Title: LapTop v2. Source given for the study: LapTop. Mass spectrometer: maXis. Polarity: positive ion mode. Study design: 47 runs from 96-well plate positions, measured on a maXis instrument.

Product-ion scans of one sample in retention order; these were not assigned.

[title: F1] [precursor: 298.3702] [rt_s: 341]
| MZ | RA % |
| ---: | ---: |
| 59.009 | 28.9 |
| 93.071 | 23.7 |
| 105.069 | 31.8 |
| 107.088 | 36.3 |
| 107.923 | 20.7 |
| 109.101 | 17.0 |
| 116.025 | 26.7 |
| 119.100 | 27.4 |
| 125.004 | 26.7 |
| 129.068 | 31.8 |
| 131.091 | 36.3 |
| 137.047 | 35.6 |
| 158.188 | 100.0 |
| 171.123 | 38.5 |
| 184.209 | 19.3 |
| 186.221 | 93.3 |
| 187.220 | 26.7 |
| 189.086 | 29.6 |
| 197.057 | 28.1 |
| 207.088 | 31.1 |
| 225.035 | 19.3 |
| 235.066 | 35.6 |
| 251.064 | 27.4 |
| 254.117 | 31.1 |
| 264.902 | 33.3 |
| 274.154 | 31.8 |
| 281.115 | 21.5 |
| 283.126 | 18.5 |

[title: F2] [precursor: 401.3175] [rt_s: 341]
| MZ | RA % |
| ---: | ---: |
| 86.025 | 14.4 |
| 117.073 | 19.9 |
| 118.041 | 15.5 |
| 118.919 | 15.8 |
| 133.070 | 16.8 |
| 157.020 | 13.7 |
| 160.080 | 18.2 |
| 162.140 | 14.4 |
| 177.161 | 16.5 |
| 190.159 | 18.2 |
| 222.144 | 15.8 |
| 225.091 | 15.1 |
| 229.095 | 15.1 |
| 241.079 | 13.7 |
| 241.123 | 17.2 |
| 244.143 | 14.1 |
| 245.219 | 18.9 |
| 264.210 | 16.5 |
| 283.264 | 100.0 |
| 284.265 | 16.1 |
| 284.305 | 18.2 |
| 296.302 | 16.1 |
| 297.196 | 15.8 |
| 297.295 | 17.5 |
| 303.219 | 15.5 |
| 319.292 | 20.3 |
| 341.192 | 13.7 |
| 399.222 | 20.3 |

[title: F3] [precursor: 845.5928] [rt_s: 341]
| MZ | RA % |
| ---: | ---: |
| 71.029 | 51.7 |
| 123.077 | 68.9 |
| 127.074 | 64.7 |
| 167.117 | 56.0 |
| 184.076 | 100.0 |
| 205.127 | 87.1 |
| 215.179 | 78.4 |
| 227.132 | 98.3 |
| 248.083 | 54.3 |
| 307.151 | 55.2 |
| 347.208 | 51.7 |
| 355.152 | 51.7 |
| 366.162 | 53.5 |
| 375.218 | 69.8 |
| 416.204 | 52.6 |
| 435.276 | 59.5 |
| 453.275 | 55.2 |
| 459.245 | 64.7 |
| 527.328 | 56.9 |
| 534.315 | 56.9 |
| 585.400 | 57.7 |
| 627.359 | 54.3 |
| 645.393 | 77.6 |
| 807.998 | 65.5 |
| 841.491 | 66.4 |
| 843.390 | 66.4 |
| 843.484 | 68.9 |
| 843.557 | 84.5 |

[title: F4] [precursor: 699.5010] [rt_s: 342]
| MZ | RA % |
| ---: | ---: |
| 131.085 | 25.6 |
| 161.133 | 23.4 |
| 167.107 | 33.3 |
| 211.092 | 32.6 |
| 213.124 | 34.1 |
| 249.150 | 26.0 |
| 255.208 | 24.5 |
| 267.171 | 30.4 |
| 303.182 | 37.7 |
| 365.188 | 24.2 |
| 403.231 | 26.0 |
| 431.288 | 32.2 |
| 445.258 | 25.3 |
| 452.336 | 24.9 |
| 457.280 | 23.8 |
| 483.267 | 24.9 |
| 493.329 | 27.1 |
| 494.353 | 23.8 |
| 511.334 | 83.5 |
| 512.342 | 44.7 |
| 513.390 | 34.8 |
| 514.345 | 23.8 |
| 663.414 | 25.6 |
| 681.433 | 64.4 |
| 682.433 | 37.4 |
| 695.408 | 28.6 |
| 696.404 | 36.3 |
| 697.426 | 100.0 |

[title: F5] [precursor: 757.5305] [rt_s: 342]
| MZ | RA % |
| ---: | ---: |
| 153.090 | 27.5 |
| 171.082 | 30.5 |
| 171.099 | 31.2 |
| 175.108 | 40.2 |
| 183.121 | 24.9 |
| 184.078 | 48.7 |
| 191.098 | 23.0 |
| 191.149 | 26.8 |
| 199.098 | 33.4 |
| 207.143 | 23.8 |
| 227.127 | 33.8 |
| 227.161 | 26.4 |
| 241.142 | 30.5 |
| 261.103 | 33.1 |
| 398.246 | 23.8 |
| 429.229 | 27.1 |
| 429.244 | 23.4 |
| 435.209 | 27.1 |
| 445.258 | 29.4 |
| 479.254 | 29.0 |
| 544.292 | 23.4 |
| 571.332 | 28.6 |
| 627.364 | 23.4 |
| 645.350 | 25.3 |
| 663.426 | 24.9 |
| 739.437 | 23.8 |
| 753.429 | 39.4 |
| 755.464 | 100.0 |

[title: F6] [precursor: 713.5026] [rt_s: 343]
| MZ | RA % |
| ---: | ---: |
| 105.069 | 8.9 |
| 107.084 | 11.2 |
| 121.102 | 8.9 |
| 157.096 | 10.6 |
| 159.116 | 8.8 |
| 171.100 | 17.5 |
| 173.128 | 8.7 |
| 229.138 | 10.3 |
| 229.194 | 10.8 |
| 245.117 | 9.7 |
| 277.173 | 8.7 |
| 279.200 | 8.6 |
| 287.143 | 12.0 |
| 296.144 | 8.5 |
| 333.205 | 13.2 |
| 365.131 | 20.5 |
| 367.232 | 8.2 |
| 369.240 | 9.1 |
| 371.184 | 7.9 |
| 375.203 | 9.5 |
| 375.244 | 8.1 |
| 376.208 | 10.6 |
| 456.206 | 13.4 |
| 523.334 | 13.0 |
| 525.307 | 14.7 |
| 555.311 | 10.1 |
| 696.397 | 8.4 |
| 711.409 | 100.0 |

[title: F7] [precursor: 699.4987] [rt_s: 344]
| MZ | RA % |
| ---: | ---: |
| 127.119 | 24.7 |
| 145.105 | 28.1 |
| 149.089 | 23.1 |
| 163.075 | 68.0 |
| 171.100 | 21.4 |
| 175.072 | 29.4 |
| 203.113 | 27.4 |
| 225.160 | 21.4 |
| 227.123 | 27.7 |
| 253.160 | 23.8 |
| 260.179 | 21.8 |
| 355.159 | 49.2 |
| 357.135 | 22.1 |
| 361.193 | 39.3 |
| 365.136 | 68.3 |
| 371.255 | 24.1 |
| 383.199 | 22.1 |
| 385.257 | 25.4 |
| 399.217 | 24.1 |
| 435.315 | 24.1 |
| 511.336 | 67.0 |
| 512.341 | 27.0 |
| 513.328 | 28.4 |
| 523.269 | 28.7 |
| 679.388 | 23.1 |
| 681.434 | 34.0 |
| 696.418 | 31.0 |
| 697.424 | 100.0 |

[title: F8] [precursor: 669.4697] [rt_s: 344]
| MZ | RA % |
| ---: | ---: |
| 93.110 | 16.3 |
| 105.067 | 23.4 |
| 107.086 | 25.1 |
| 119.083 | 21.7 |
| 131.090 | 19.3 |
| 135.080 | 18.0 |
| 145.100 | 20.5 |
| 197.138 | 22.4 |
| 211.106 | 20.7 |
| 213.116 | 17.8 |
| 229.127 | 16.8 |
| 237.169 | 18.0 |
| 267.160 | 19.3 |
| 271.130 | 21.5 |
| 275.176 | 23.6 |
| 315.193 | 22.2 |
| 329.206 | 53.9 |
| 331.174 | 21.7 |
| 331.201 | 23.2 |
| 349.208 | 21.5 |
| 365.133 | 100.0 |
| 366.133 | 18.3 |
| 391.156 | 17.6 |
| 466.306 | 20.0 |
| 501.316 | 19.5 |
| 666.422 | 25.1 |
| 667.389 | 39.5 |
| 667.425 | 44.4 |

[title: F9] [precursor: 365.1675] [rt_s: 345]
| MZ | RA % |
| ---: | ---: |
| 98.106 | 82.0 |
| 103.056 | 73.1 |
| 105.034 | 100.0 |
| 110.094 | 60.2 |
| 119.091 | 57.7 |
| 121.131 | 55.1 |
| 145.062 | 62.8 |
| 147.987 | 59.0 |
| 150.067 | 65.4 |
| 156.087 | 51.3 |
| 157.023 | 53.8 |
| 164.037 | 83.3 |
| 168.984 | 62.8 |
| 171.100 | 61.5 |
| 177.068 | 51.3 |
| 179.003 | 55.1 |
| 191.076 | 60.2 |
| 197.099 | 59.0 |
| 203.019 | 60.2 |
| 205.187 | 52.5 |
| 225.041 | 62.8 |
| 243.090 | 53.8 |
| 259.150 | 71.8 |
| 262.075 | 48.7 |
| 270.197 | 51.3 |
| 277.129 | 85.9 |
| 302.022 | 57.7 |
| 363.173 | 55.1 |

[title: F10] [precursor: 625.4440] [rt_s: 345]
| MZ | RA % |
| ---: | ---: |
| 91.057 | 63.8 |
| 107.083 | 74.2 |
| 109.100 | 88.6 |
| 125.100 | 83.8 |
| 129.088 | 59.0 |
| 135.078 | 63.8 |
| 136.052 | 60.0 |
| 155.087 | 66.7 |
| 161.138 | 60.0 |
| 163.106 | 92.4 |
| 169.100 | 79.0 |
| 171.104 | 86.6 |
| 175.111 | 65.7 |
| 183.115 | 87.6 |
| 188.089 | 64.7 |
| 197.124 | 57.1 |
| 200.168 | 60.0 |
| 219.102 | 82.8 |
| 227.115 | 88.6 |
| 252.146 | 58.1 |
| 265.161 | 100.0 |
| 357.147 | 80.9 |
| 361.814 | 67.6 |
| 441.306 | 68.6 |
| 562.331 | 58.1 |
| 622.373 | 89.5 |
| 622.419 | 75.2 |
| 623.374 | 79.0 |

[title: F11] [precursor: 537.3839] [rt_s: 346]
| MZ | RA % |
| ---: | ---: |
| 96.090 | 46.0 |
| 107.048 | 46.8 |
| 139.080 | 49.2 |
| 149.098 | 78.2 |
| 153.090 | 43.5 |
| 155.008 | 56.5 |
| 161.120 | 46.8 |
| 165.054 | 46.0 |
| 177.095 | 63.7 |
| 187.153 | 42.7 |
| 193.127 | 63.7 |
| 210.130 | 58.1 |
| 221.073 | 44.3 |
| 225.124 | 42.7 |
| 231.170 | 46.0 |
| 259.165 | 44.3 |
| 262.188 | 45.1 |
| 268.150 | 45.1 |
| 275.205 | 63.7 |
| 347.222 | 79.9 |
| 351.259 | 58.1 |
| 365.130 | 49.2 |
| 379.197 | 55.6 |
| 381.195 | 50.8 |
| 422.376 | 45.1 |
| 472.211 | 43.5 |
| 534.368 | 48.4 |
| 535.347 | 100.0 |

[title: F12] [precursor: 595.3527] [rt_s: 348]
| MZ | RA % |
| ---: | ---: |
| 107.048 | 34.3 |
| 115.053 | 29.2 |
| 135.080 | 20.0 |
| 147.077 | 31.3 |
| 173.095 | 33.5 |
| 181.064 | 29.4 |
| 187.115 | 27.0 |
| 197.103 | 23.2 |
| 211.075 | 37.1 |
| 223.077 | 100.0 |
| 224.082 | 31.3 |
| 225.088 | 19.8 |
| 227.071 | 23.0 |
| 238.093 | 19.3 |
| 240.073 | 22.0 |
| 251.144 | 28.0 |
| 253.087 | 44.8 |
| 277.121 | 22.8 |
| 279.139 | 37.5 |
| 280.138 | 21.0 |
| 295.131 | 34.1 |
| 383.160 | 69.8 |
| 384.173 | 19.8 |
| 385.178 | 23.0 |
| 401.175 | 36.1 |
| 402.172 | 29.0 |
| 559.284 | 55.6 |
| 593.358 | 40.5 |

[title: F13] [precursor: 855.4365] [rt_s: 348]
| MZ | RA % |
| ---: | ---: |
| 119.084 | 44.0 |
| 137.058 | 49.2 |
| 142.136 | 43.3 |
| 184.082 | 44.8 |
| 205.109 | 44.0 |
| 241.202 | 43.3 |
| 245.184 | 59.7 |
| 265.138 | 43.3 |
| 277.213 | 58.2 |
| 281.189 | 43.3 |
| 305.219 | 47.0 |
| 307.191 | 62.7 |
| 313.168 | 44.8 |
| 349.230 | 66.4 |
| 438.170 | 53.0 |
| 465.296 | 55.2 |
| 467.268 | 63.4 |
| 505.261 | 48.5 |
| 509.324 | 46.3 |
| 545.299 | 57.4 |
| 616.271 | 100.0 |
| 671.388 | 47.0 |
| 783.479 | 46.3 |
| 851.417 | 47.0 |
| 851.536 | 95.5 |
| 852.479 | 55.2 |
| 853.449 | 51.5 |
| 853.558 | 86.6 |

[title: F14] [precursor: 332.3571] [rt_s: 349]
| MZ | RA % |
| ---: | ---: |
| 91.054 | 25.1 |
| 92.057 | 10.7 |
| 95.096 | 6.1 |
| 101.133 | 8.5 |
| 119.082 | 9.3 |
| 151.941 | 8.3 |
| 153.041 | 7.7 |
| 161.090 | 9.7 |
| 164.159 | 8.1 |
| 169.115 | 8.1 |
| 182.938 | 6.7 |
| 184.082 | 9.7 |
| 187.068 | 10.1 |
| 188.062 | 8.1 |
| 201.089 | 7.9 |
| 206.879 | 7.1 |
| 211.062 | 6.5 |
| 220.254 | 7.9 |
| 232.063 | 8.7 |
| 238.256 | 5.3 |
| 240.270 | 100.0 |
| 240.752 | 6.3 |
| 241.269 | 14.2 |
| 247.128 | 7.5 |
| 312.134 | 4.9 |
| 314.203 | 7.1 |
| 318.213 | 6.5 |
| 325.193 | 6.5 |

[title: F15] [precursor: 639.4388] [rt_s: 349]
| MZ | RA % |
| ---: | ---: |
| 123.038 | 23.8 |
| 133.102 | 25.2 |
| 151.113 | 26.9 |
| 156.094 | 21.9 |
| 161.095 | 18.8 |
| 185.096 | 21.0 |
| 189.130 | 21.0 |
| 221.130 | 28.6 |
| 233.126 | 19.3 |
| 259.163 | 27.7 |
| 281.191 | 18.8 |
| 295.187 | 22.4 |
| 316.202 | 20.7 |
| 323.189 | 28.6 |
| 325.180 | 18.5 |
| 339.192 | 19.0 |
| 343.223 | 21.3 |
| 365.136 | 100.0 |
| 365.203 | 20.4 |
| 366.141 | 60.5 |
| 397.271 | 22.1 |
| 435.333 | 21.6 |
| 465.245 | 22.4 |
| 479.255 | 19.0 |
| 549.353 | 19.0 |
| 624.367 | 22.1 |
| 636.339 | 18.5 |
| 637.367 | 64.2 |

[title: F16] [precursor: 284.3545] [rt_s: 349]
| MZ | RA % |
| ---: | ---: |
| 93.058 | 23.5 |
| 95.085 | 27.0 |
| 103.054 | 27.6 |
| 108.092 | 24.1 |
| 110.983 | 25.9 |
| 119.086 | 21.2 |
| 123.013 | 20.0 |
| 126.058 | 25.3 |
| 165.110 | 12.4 |
| 166.078 | 20.6 |
| 169.125 | 100.0 |
| 174.987 | 25.9 |
| 178.078 | 16.5 |
| 186.098 | 28.2 |
| 187.111 | 27.0 |
| 193.160 | 37.6 |
| 195.030 | 20.6 |
| 211.160 | 21.8 |
| 220.957 | 20.6 |
| 240.740 | 24.7 |
| 250.277 | 23.5 |
| 268.298 | 21.2 |
| 270.037 | 22.3 |

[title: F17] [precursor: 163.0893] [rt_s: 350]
| MZ | RA % |
| ---: | ---: |
| 68.929 | 8.9 |
| 83.029 | 8.9 |
| 93.029 | 8.5 |
| 105.033 | 100.0 |
| 105.953 | 5.9 |
| 106.041 | 9.7 |
| 106.995 | 5.3 |
| 107.043 | 8.3 |
| 115.061 | 8.2 |
| 132.078 | 7.4 |
| 134.097 | 10.6 |

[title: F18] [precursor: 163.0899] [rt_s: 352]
| MZ | RA % |
| ---: | ---: |
| 47.023 | 5.0 |
| 56.948 | 5.0 |
| 59.917 | 5.0 |
| 72.954 | 5.4 |
| 77.922 | 4.9 |
| 96.074 | 9.0 |
| 96.932 | 6.0 |
| 97.882 | 3.6 |
| 105.033 | 100.0 |
| 106.040 | 14.5 |
| 107.038 | 4.9 |
| 121.937 | 4.8 |
| 131.086 | 5.2 |
| 161.103 | 4.5 |

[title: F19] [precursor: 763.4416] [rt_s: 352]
| MZ | RA % |
| ---: | ---: |
| 146.981 | 13.0 |
| 203.044 | 6.1 |
| 207.133 | 2.2 |
| 221.055 | 7.7 |
| 321.144 | 23.7 |
| 322.146 | 2.9 |
| 365.136 | 12.2 |
| 366.144 | 2.9 |
| 421.234 | 100.0 |
| 422.236 | 19.3 |
| 423.242 | 7.6 |

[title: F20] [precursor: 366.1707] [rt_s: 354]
| MZ | RA % |
| ---: | ---: |
| 72.087 | 6.8 |
| 105.033 | 37.1 |
| 107.039 | 8.1 |
| 107.086 | 5.9 |
| 125.842 | 6.4 |
| 128.065 | 6.4 |
| 153.024 | 6.7 |
| 163.077 | 16.0 |
| 165.993 | 6.8 |
| 179.003 | 8.1 |
| 182.999 | 6.7 |
| 216.113 | 9.1 |
| 243.099 | 100.0 |
| 243.135 | 7.9 |
| 244.106 | 13.5 |
| 245.094 | 6.1 |
| 257.185 | 6.7 |
| 261.100 | 7.0 |
| 263.719 | 8.1 |
| 282.928 | 9.4 |
| 295.030 | 7.1 |
| 305.216 | 8.8 |
| 325.017 | 7.1 |
| 338.687 | 8.8 |
| 344.122 | 6.1 |
| 346.657 | 8.5 |
| 358.320 | 7.6 |
| 364.144 | 6.4 |

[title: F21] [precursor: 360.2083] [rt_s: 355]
| MZ | RA % |
| ---: | ---: |
| 105.034 | 100.0 |
| 106.036 | 6.9 |
| 107.039 | 8.0 |
| 110.071 | 7.9 |
| 114.024 | 6.6 |
| 144.082 | 7.9 |
| 147.985 | 6.9 |
| 160.988 | 30.1 |
| 161.993 | 6.4 |
| 162.986 | 6.4 |
| 163.076 | 51.3 |
| 164.078 | 12.1 |
| 164.993 | 8.4 |
| 167.099 | 8.2 |
| 179.004 | 35.4 |
| 180.985 | 7.4 |
| 197.009 | 8.2 |
| 198.080 | 6.9 |
| 203.144 | 8.4 |
| 221.105 | 6.9 |
| 241.073 | 7.1 |
| 241.193 | 7.1 |
| 259.063 | 6.8 |
| 283.347 | 8.5 |
| 301.044 | 6.6 |
| 324.354 | 6.4 |
| 341.364 | 8.8 |
| 358.362 | 10.3 |

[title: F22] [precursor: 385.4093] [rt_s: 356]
| MZ | RA % |
| ---: | ---: |
| 93.981 | 6.2 |
| 105.068 | 5.9 |
| 107.088 | 11.5 |
| 108.131 | 6.0 |
| 109.103 | 5.4 |
| 117.072 | 4.9 |
| 119.091 | 4.6 |
| 123.981 | 5.0 |
| 135.050 | 5.0 |
| 152.997 | 5.4 |
| 160.067 | 5.8 |
| 169.028 | 5.9 |
| 169.095 | 5.1 |
| 178.987 | 5.1 |
| 185.995 | 5.3 |
| 208.140 | 4.9 |
| 208.981 | 6.2 |
| 231.179 | 5.0 |
| 234.127 | 5.4 |
| 245.172 | 7.1 |
| 246.991 | 5.0 |
| 283.265 | 5.0 |
| 284.281 | 4.9 |
| 324.257 | 5.6 |
| 324.327 | 100.0 |
| 325.329 | 19.6 |
| 326.338 | 5.2 |
| 383.283 | 4.7 |

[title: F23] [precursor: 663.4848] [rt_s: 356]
| MZ | RA % |
| ---: | ---: |
| 105.069 | 5.3 |
| 109.064 | 3.9 |
| 109.097 | 3.5 |
| 123.117 | 4.9 |
| 125.068 | 4.8 |
| 163.150 | 4.7 |
| 171.105 | 4.8 |
| 174.141 | 5.4 |
| 184.072 | 4.8 |
| 189.165 | 4.9 |
| 191.102 | 5.6 |
| 201.128 | 4.3 |
| 213.155 | 3.9 |
| 227.130 | 8.9 |
| 321.201 | 3.9 |
| 324.196 | 5.0 |
| 324.232 | 3.7 |
| 365.135 | 100.0 |
| 366.138 | 17.9 |
| 366.190 | 3.8 |
| 367.142 | 8.1 |
| 368.138 | 5.4 |
| 381.253 | 3.7 |
| 451.315 | 4.4 |
| 477.293 | 3.7 |
| 643.378 | 4.2 |
| 660.430 | 4.9 |
| 661.432 | 10.4 |

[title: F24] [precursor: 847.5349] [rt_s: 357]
| MZ | RA % |
| ---: | ---: |
| 121.065 | 18.9 |
| 135.079 | 13.0 |
| 163.078 | 12.7 |
| 171.100 | 21.0 |
| 184.074 | 28.2 |
| 193.126 | 15.0 |
| 227.121 | 14.0 |
| 243.084 | 12.9 |
| 347.095 | 39.6 |
| 365.133 | 20.5 |
| 405.137 | 12.9 |
| 429.171 | 63.4 |
| 430.176 | 16.8 |
| 439.194 | 15.3 |
| 497.307 | 16.5 |
| 501.277 | 13.0 |
| 505.316 | 16.6 |
| 506.254 | 12.7 |
| 507.311 | 14.5 |
| 551.352 | 16.6 |
| 591.223 | 100.0 |
| 592.226 | 27.5 |
| 593.229 | 15.6 |
| 659.363 | 48.5 |
| 660.357 | 20.2 |
| 685.415 | 49.5 |
| 686.408 | 22.5 |
| 845.505 | 14.2 |

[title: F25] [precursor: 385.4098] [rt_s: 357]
| MZ | RA % |
| ---: | ---: |
| 93.065 | 7.3 |
| 103.056 | 8.7 |
| 105.070 | 7.3 |
| 107.086 | 7.6 |
| 117.079 | 8.2 |
| 134.060 | 6.2 |
| 143.093 | 7.4 |
| 151.009 | 7.3 |
| 159.120 | 7.4 |
| 161.103 | 8.4 |
| 164.075 | 9.5 |
| 174.091 | 6.7 |
| 195.074 | 7.6 |
| 211.146 | 7.1 |
| 247.250 | 9.0 |
| 252.174 | 6.8 |
| 259.996 | 8.1 |
| 266.276 | 6.5 |
| 267.260 | 6.7 |
| 271.165 | 8.8 |
| 276.893 | 8.2 |
| 322.798 | 8.7 |
| 324.279 | 7.1 |
| 324.328 | 100.0 |
| 325.330 | 26.7 |
| 326.335 | 7.8 |
| 331.082 | 6.7 |
| 349.224 | 7.0 |

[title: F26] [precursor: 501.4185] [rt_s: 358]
| MZ | RA % |
| ---: | ---: |
| 109.060 | 28.0 |
| 111.083 | 25.4 |
| 125.096 | 61.1 |
| 131.100 | 25.9 |
| 135.057 | 32.6 |
| 135.123 | 28.0 |
| 147.090 | 33.2 |
| 148.119 | 25.4 |
| 157.101 | 32.1 |
| 159.115 | 26.4 |
| 162.132 | 27.5 |
| 171.104 | 65.3 |
| 189.164 | 46.1 |
| 200.156 | 27.0 |
| 201.145 | 25.9 |
| 224.155 | 25.4 |
| 227.126 | 100.0 |
| 237.082 | 25.4 |
| 239.238 | 25.9 |
| 245.142 | 51.8 |
| 246.157 | 26.4 |
| 305.206 | 25.9 |
| 313.275 | 27.0 |
| 317.100 | 27.0 |
| 485.335 | 50.8 |
| 499.267 | 31.1 |
| 499.305 | 81.9 |
| 499.359 | 37.3 |

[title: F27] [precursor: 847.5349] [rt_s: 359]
| MZ | RA % |
| ---: | ---: |
| 107.082 | 23.4 |
| 205.135 | 21.8 |
| 213.116 | 20.5 |
| 214.138 | 20.1 |
| 256.086 | 20.5 |
| 273.171 | 23.8 |
| 289.138 | 34.3 |
| 301.244 | 21.1 |
| 347.096 | 22.1 |
| 357.176 | 20.1 |
| 408.732 | 22.4 |
| 421.335 | 20.1 |
| 429.174 | 26.4 |
| 449.287 | 22.1 |
| 497.309 | 23.1 |
| 507.220 | 20.5 |
| 544.294 | 21.5 |
| 545.283 | 27.1 |
| 591.220 | 100.0 |
| 592.229 | 45.2 |
| 593.219 | 21.5 |
| 659.358 | 32.3 |
| 660.373 | 21.1 |
| 667.431 | 20.8 |
| 685.399 | 45.5 |
| 687.426 | 42.9 |
| 844.500 | 30.0 |
| 845.515 | 31.0 |

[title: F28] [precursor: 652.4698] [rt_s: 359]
| MZ | RA % |
| ---: | ---: |
| 98.982 | 3.9 |
| 107.084 | 4.2 |
| 125.000 | 18.3 |
| 131.085 | 3.6 |
| 133.103 | 3.8 |
| 157.065 | 4.2 |
| 157.100 | 4.5 |
| 159.117 | 4.2 |
| 166.064 | 3.4 |
| 167.109 | 4.2 |
| 184.073 | 100.0 |
| 185.077 | 7.5 |
| 196.111 | 2.8 |
| 197.097 | 3.0 |
| 233.122 | 3.6 |
| 267.136 | 3.0 |
| 337.106 | 3.0 |
| 339.243 | 2.9 |
| 365.130 | 6.4 |
| 366.137 | 7.7 |
| 447.279 | 3.3 |
| 466.300 | 4.7 |
| 467.302 | 4.6 |
| 473.369 | 2.9 |
| 593.326 | 3.3 |
| 609.357 | 2.9 |
| 649.383 | 3.9 |
| 649.417 | 6.5 |

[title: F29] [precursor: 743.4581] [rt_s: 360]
| MZ | RA % |
| ---: | ---: |
| 97.099 | 9.9 |
| 107.087 | 9.9 |
| 109.066 | 4.6 |
| 109.102 | 4.7 |
| 111.116 | 4.2 |
| 125.095 | 18.6 |
| 135.078 | 4.3 |
| 155.010 | 7.0 |
| 171.103 | 32.4 |
| 189.108 | 4.6 |
| 227.127 | 11.2 |
| 245.140 | 5.3 |
| 313.272 | 6.3 |
| 403.279 | 13.2 |
| 405.260 | 4.8 |
| 443.300 | 4.2 |
| 481.354 | 4.2 |
| 483.366 | 100.0 |
| 484.371 | 18.2 |
| 485.370 | 6.6 |
| 486.376 | 4.3 |
| 487.260 | 4.1 |
| 739.465 | 4.6 |
| 739.968 | 6.6 |
| 740.468 | 4.6 |
| 741.411 | 6.5 |
| 741.428 | 4.7 |
| 743.450 | 5.0 |

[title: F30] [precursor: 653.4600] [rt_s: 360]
| MZ | RA % |
| ---: | ---: |
| 95.083 | 4.4 |
| 97.100 | 4.7 |
| 124.999 | 15.6 |
| 170.115 | 4.2 |
| 183.077 | 4.4 |
| 184.022 | 4.5 |
| 184.072 | 100.0 |
| 184.102 | 4.4 |
| 185.074 | 5.9 |
| 197.132 | 4.1 |
| 212.161 | 4.2 |
| 213.127 | 5.4 |
| 251.092 | 5.0 |
| 257.148 | 4.8 |
| 309.172 | 6.1 |
| 365.126 | 11.4 |
| 405.274 | 4.4 |
| 415.230 | 4.3 |
| 451.317 | 4.3 |
| 455.249 | 6.3 |
| 465.296 | 12.9 |
| 466.301 | 4.2 |
| 491.301 | 4.9 |
| 619.402 | 5.5 |
| 637.367 | 5.1 |
| 650.395 | 6.0 |
| 651.400 | 20.6 |
| 651.910 | 7.3 |
